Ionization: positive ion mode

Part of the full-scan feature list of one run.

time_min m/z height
13.23 223.988 7.9e1
13.23 138.969 2.2e1
13.24 463.283 7.1e0
13.24 618.608 6.1e0
13.25 101.005 8.1e0
13.26 113.015 3.5e1
13.27 124.961 2.2e1
13.27 142.989 3.3e1
13.27 169.976 1.0e1
13.28 108.964 2.5e1
13.28 183.965 1.8e1
13.28 339.311 4.1e0
13.29 153.973 1.8e1
13.29 114.015 1.0e1
13.29 109.962 8.9e0
13.29 109.025 6.1e0
13.30 117.959 1.8e1
13.30 385.288 7.1e0
13.31 112.518 3.2e1
13.31 130.972 2.0e1
13.31 102.035 1.1e1
13.32 199.992 4.1e0
13.32 159.952 3.3e0
13.33 143.963 7.3e1
13.33 137.966 3.5e1
13.33 196.000 2.7e1
13.33 140.950 2.4e1
13.34 184.991 8.2e1
13.34 154.977 6.8e1
13.34 108.020 1.9e1
13.34 548.506 7.1e0
13.34 532.513 5.1e0
13.34 194.004 4.1e0
13.34 160.972 3.0e0
13.35 101.063 1.5e1
13.35 297.254 6.1e0
13.36 174.955 9.1e0
13.38 117.962 1.6e1
13.38 144.983 2.7e1
13.39 153.992 1.0e1
13.39 595.598 6.1e0
13.39 673.611 3.0e0
13.40 241.886 4.6e1
13.40 100.956 1.1e1
13.42 154.972 7.9e1
13.43 178.995 2.7e1
13.43 100.012 2.3e1
13.43 126.974 2.1e1
13.43 151.996 1.3e1
13.43 108.968 2.3e1
13.43 510.480 9.1e0
13.43 450.423 6.6e0
13.44 103.962 6.1e0
13.45 145.957 3.0e1
13.45 108.521 1.0e1
13.45 482.376 1.0e1
13.46 146.952 4.1e0
13.47 538.519 7.1e0
13.48 110.017 5.6e1
13.48 113.013 3.3e1
13.48 101.070 2.1e1
13.49 153.958 1.5e1
13.49 563.191 1.4e1
13.49 605.199 5.6e0
13.49 509.275 4.4e1
13.49 130.973 1.3e1
13.50 110.520 9.1e0
13.50 102.505 6.1e0
13.51 140.992 4.6e1
13.51 183.964 2.2e1
13.51 101.009 8.9e0
13.51 113.510 6.3e0
13.52 108.019 1.9e1
13.52 313.915 1.7e1
13.53 243.889 3.7e1
13.54 138.974 2.7e1
13.54 125.970 2.1e1
13.54 245.891 1.4e1
13.54 100.962 7.1e0
13.54 146.974 6.1e0
13.54 165.987 4.9e1
13.54 171.148 4.1e0
13.55 154.974 7.0e1
13.56 151.982 2.0e1
13.56 156.994 1.7e1
13.56 552.573 1.1e1
13.56 576.505 6.1e0
13.57 267.897 1.1e1
13.58 109.969 1.3e1
13.59 165.992 4.4e1
13.59 125.974 2.6e1
13.59 178.995 2.3e1
13.59 126.962 1.0e1
13.60 243.885 3.5e1
13.60 354.952 9.6e0
13.60 101.962 6.2e0
13.61 126.978 1.1e1
13.61 110.517 9.6e0
13.62 112.520 3.9e1
13.63 137.963 3.1e1
13.63 108.521 7.4e0
13.64 115.964 3.4e1
13.64 478.441 1.2e1
13.64 188.979 1.1e1
13.64 139.021 7.6e0
13.64 112.973 5.1e0
13.65 143.966 7.9e1
13.65 101.072 3.2e1
13.65 417.247 9.1e0
13.66 282.903 9.2e0
13.66 100.956 9.1e0
13.67 141.966 8.3e1
13.67 100.508 7.5e1
13.67 115.968 3.5e1
13.69 243.883 3.7e1
13.70 117.958 2.1e1
13.71 142.997 2.0e1
13.71 144.981 1.9e1
13.71 110.518 8.1e0
13.71 108.956 8.1e0
13.71 110.020 5.2e1
13.71 114.015 1.6e1
13.71 457.225 1.2e1
13.71 164.003 1.1e1
13.71 155.965 8.1e0
13.73 245.886 2.2e1
13.74 113.967 3.9e1
13.74 100.012 2.2e1
13.75 165.989 4.6e1
13.75 166.946 5.9e0
13.76 101.073 2.4e1
13.76 156.990 2.1e1
13.76 158.965 4.0e1
13.76 196.003 2.7e1
13.76 183.968 2.4e1
13.76 256.909 2.2e1
13.76 178.993 2.2e1
13.76 286.894 1.3e1
13.77 163.988 9.7e0
13.78 113.017 4.3e1
13.78 153.955 9.4e0
13.78 109.971 6.1e0
13.79 243.890 4.4e1
13.80 165.994 5.1e1
13.80 101.070 2.3e1
13.81 113.965 4.1e1
13.81 138.981 2.2e1
13.81 289.890 1.0e1
13.81 478.428 9.1e0
13.82 137.968 3.2e1
13.82 112.517 4.3e1
13.82 494.445 9.4e0
13.82 188.977 7.1e0
13.83 145.959 3.4e1
13.83 144.983 3.1e1
13.84 101.007 1.1e1
13.84 660.653 8.1e0
13.85 155.973 1.2e1
13.85 510.491 1.2e1
13.85 600.557 8.1e0
13.86 186.980 5.6e1
13.86 110.018 5.4e1
13.86 180.970 1.3e1
13.86 438.405 1.0e1
13.87 137.974 3.4e1
13.87 140.953 2.0e1
13.87 149.991 1.3e1
13.87 110.963 1.2e1
13.87 479.432 8.1e0
13.88 115.966 3.9e1
13.89 153.959 1.8e1
13.89 114.015 1.6e1
13.89 484.493 1.1e1
13.90 101.506 1.4e1
13.90 185.992 1.0e1
13.91 113.014 3.8e1
13.91 274.873 1.4e1
13.91 526.524 1.1e1
13.93 461.258 2.3e1
13.93 517.172 2.2e1
13.93 108.954 9.1e0
13.94 100.506 7.8e1
13.94 483.242 4.1e1
13.94 487.283 1.1e1
13.94 155.978 1.1e1
13.94 112.961 8.1e0
13.94 577.602 6.1e0
13.96 165.991 3.7e1
13.96 156.993 2.3e1
13.96 524.516 1.6e1
13.96 101.003 1.6e1
13.96 644.619 1.4e1
13.98 101.073 3.6e1
13.98 100.011 2.4e1
13.98 144.989 2.1e1
13.98 117.967 1.6e1
13.98 494.479 1.1e1
13.98 223.987 9.2e1
13.98 145.959 3.6e1
13.99 464.427 1.6e1
